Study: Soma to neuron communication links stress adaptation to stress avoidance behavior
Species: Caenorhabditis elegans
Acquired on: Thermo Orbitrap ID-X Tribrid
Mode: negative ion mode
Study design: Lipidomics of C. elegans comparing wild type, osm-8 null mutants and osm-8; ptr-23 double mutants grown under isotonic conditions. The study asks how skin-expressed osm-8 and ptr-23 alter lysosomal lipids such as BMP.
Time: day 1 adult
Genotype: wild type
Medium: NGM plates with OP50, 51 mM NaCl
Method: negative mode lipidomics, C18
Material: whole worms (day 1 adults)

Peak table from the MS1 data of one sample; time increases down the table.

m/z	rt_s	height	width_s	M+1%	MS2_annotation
890.5898	562	2.7e6	9	56	PC 40:7, C48H82NO8P [M+CH3COO]-
826.5591	565	3.8e6	9	50
762.5067	565	5.5e5	11	51	PE 38:6, C43H74NO8P [M-H]-
838.5587	566	4.1e6	9	56	PC 36:5, C44H78NO8P [M+CH3COO]-
748.4911	568	2.8e6	8	45	PE 37:6, C42H72NO8P [M-H]-
724.4914	569	7.8e5	9	53	PE 35:4, C40H72NO8P [M-H]-
864.5747	571	3.2e7	11	53	PC 38:6, C46H80NO8P [M+CH3COO]-
686.4757	574	1.6e6	8	42
648.4604	575	5.7e5	8	33	PE 29:0, C34H68NO8P [M-H]-
840.5744	580	4.4e6	18	50
798.5278	581	6.5e5	8	47
802.5592	583	4.5e6	9	46	PC 33:2, C41H78NO8P [M+CH3COO]-
852.5744	583	4.1e6	9	55	PC 37:5, C45H80NO8P [M+CH3COO]-
740.5455	583	3.0e6	8	44
842.5809	588	6.6e5	18	-
776.5435	589	8.0e5	9	43	PC 31:1, C39H76NO8P [M+CH3COO]-
712.4912	589	8.0e5	9	41	PE 34:3, C39H72NO8P [M-H]-
674.4757	591	9.1e5	8	43	PE 31:1, C36H70NO8P [M-H]-
747.4961	592	1.1e6	9	48
790.5380	595	3.8e6	9	51	C45H77NO8P-
890.5898	595	3.0e6	15	59	PC 40:7, C48H82NO8P [M+CH3COO]-
828.5748	597	5.5e5	11	49	PC 35:3, C43H80NO8P [M+CH3COO]-
790.5593	598	6.9e5	9	44	C42H81NO10P-
724.4912	603	1.2e6	11	49	PE 35:4, C40H72NO8P [M-H]-
814.5590	603	9.1e5	11	44	PC 34:3, C42H78NO8P [M+CH3COO]-
802.5591	604	2.5e6	9	46	PC 33:2, C41H78NO8P [M+CH3COO]-
736.4914	606	1.1e7	8	46
822.5276	606	1.4e6	8	50	C45H77NO10P-
840.5743	607	4.8e6	11	52
728.5226	607	5.2e5	8	45	C40H76NO8P [M-H]-
585.3284	609	1.4e7	9	40
711.4960	609	6.6e5	9	-	C40H73O8P [M-H]-
762.5068	610	2.0e7	9	46
852.5742	615	7.2e6	11	51	PC 37:5, C45H80NO8P [M+CH3COO]-
719.4883	616	1.1e7	9	50
828.5746	618	2.4e6	12	55	PC 35:3, C43H80NO8P [M+CH3COO]-
750.5066	620	1.0e6	12	52	PE 37:5, C42H74NO8P [M-H]-
659.5461	621	9.5e5	9	42
700.4913	623	3.0e6	8	43	PE 33:2, C38H72NO8P [M-H]-
662.4759	623	7.1e5	9	39	PE 30:0, C35H70NO8P [M-H]-
712.4912	623	5.8e5	12	47	PE 34:3, C39H72NO8P [M-H]-
866.5899	626	9.8e6	11	53	PC 38:5, C46H82NO8P [M+CH3COO]-
738.5070	627	1.1e6	18	51	PE 36:4, C41H74NO8P [M-H]-
674.4756	630	1.7e6	9	41	PE 31:1, C36H70NO8P [M-H]-
467.4463	632	7.0e5	8	33
339.3264	635	1.2e7	9	23
828.5746	636	1.0e7	11	52
790.5591	636	2.6e6	14	46	PC 32:1, C40H78NO8P [M+CH3COO]-
852.5742	636	1.7e6	11	52	PC 37:5, C45H80NO8P [M+CH3COO]-
788.5217	636	5.2e5	9	59	PE 40:7, C45H76NO8P [M-H]-
796.6522	639	1.7e6	9	46
778.5380	639	5.6e5	9	54	C44H77NO8P-
712.4914	644	3.6e6	9	44	PE 34:3, C39H72NO8P [M-H]-
700.4913	645	1.9e6	11	42	PE 33:2, C38H72NO8P [M-H]-
738.5070	648	4.5e6	9	46	PE 36:4, C41H74NO8P [M-H]-
816.5747	650	3.7e6	9	52	PC 34:2, C42H80NO8P [M+CH3COO]-
892.6055	651	1.2e6	9	52	PC 40:6, C48H84NO8P [M+CH3COO]-
773.5324	651	1.2e6	9	47	PG 36:2, C42H79O10P [M-H]-
792.5528	651	8.2e5	9	56
750.5070	655	2.0e7	9	46
726.5070	658	8.8e5	12	46	PE 35:3, C40H74NO8P [M-H]-
695.4884	659	1.3e6	11	47
866.5900	661	3.7e6	9	55	PC 38:5, C46H82NO8P [M+CH3COO]-
738.5070	662	1.9e6	9	47	PE 36:4, C41H74NO8P [M-H]-
754.5379	664	1.1e6	8	53
806.5328	664	1.0e6	9	58
878.5902	665	1.6e7	9	53	PC 39:6, C47H82NO8P [M+CH3COO]-
699.4959	665	5.9e5	9	41	C39H73O8P [M-H]-
764.5224	667	3.9e6	9	47	PE 38:5, C43H76NO8P [M-H]-
854.5899	674	3.5e6	12	53	PC 37:4, C45H82NO8P [M+CH3COO]-
774.5277	674	6.7e5	12	48
816.5747	676	2.8e6	11	50	PC 34:2, C42H80NO8P [M+CH3COO]-
800.5434	676	1.2e6	9	48
750.5067	679	1.0e7	9	46
726.5070	679	2.9e6	11	46	PE 35:3, C40H74NO8P [M-H]-
688.4913	680	4.7e6	14	40
776.5221	680	1.1e6	14	53	PE 39:6, C44H76NO8P [M-H]-
842.5901	682	1.3e7	11	51
721.5040	682	2.3e6	12	49
804.5748	683	3.6e6	12	48
792.5535	686	5.4e5	9	59
804.5532	691	1.7e6	9	51	C46H80NO8P [M-H]-
714.5070	693	3.1e6	9	40	PE 34:2, C39H74NO8P [M-H]-
816.5747	694	7.8e6	9	47	PC 34:2, C42H80NO8P [M+CH3COO]-
726.5068	694	3.2e6	9	47
655.5510	697	7.2e5	9	45
738.5068	699	1.6e6	8	50	PE 36:4, C41H74NO8P [M-H]-
830.5902	700	2.1e6	9	50	PC 35:2, C43H82NO8P [M+CH3COO]-
764.5223	703	1.9e6	9	49	PE 38:5, C43H76NO8P [M-H]-
657.5670	705	3.0e7	8	41
854.5899	705	2.5e6	9	53	PC 37:4, C45H82NO8P [M+CH3COO]-
660.5414	705	5.1e5	8	45
643.5512	705	5.0e5	9	40
688.4907	705	4.8e5	8	48
776.5222	706	3.2e6	9	49	PE 39:6, C44H76NO8P [M-H]-
892.6055	708	1.2e6	9	51	PC 40:6, C48H84NO8P [M+CH3COO]-
671.5461	709	3.1e7	9	42
768.5535	709	1.2e6	11	46	C43H80NO8P [M-H]-
713.5115	709	5.4e5	11	-	C40H75O8P [M-H]-
811.6184	711	7.7e6	11	46
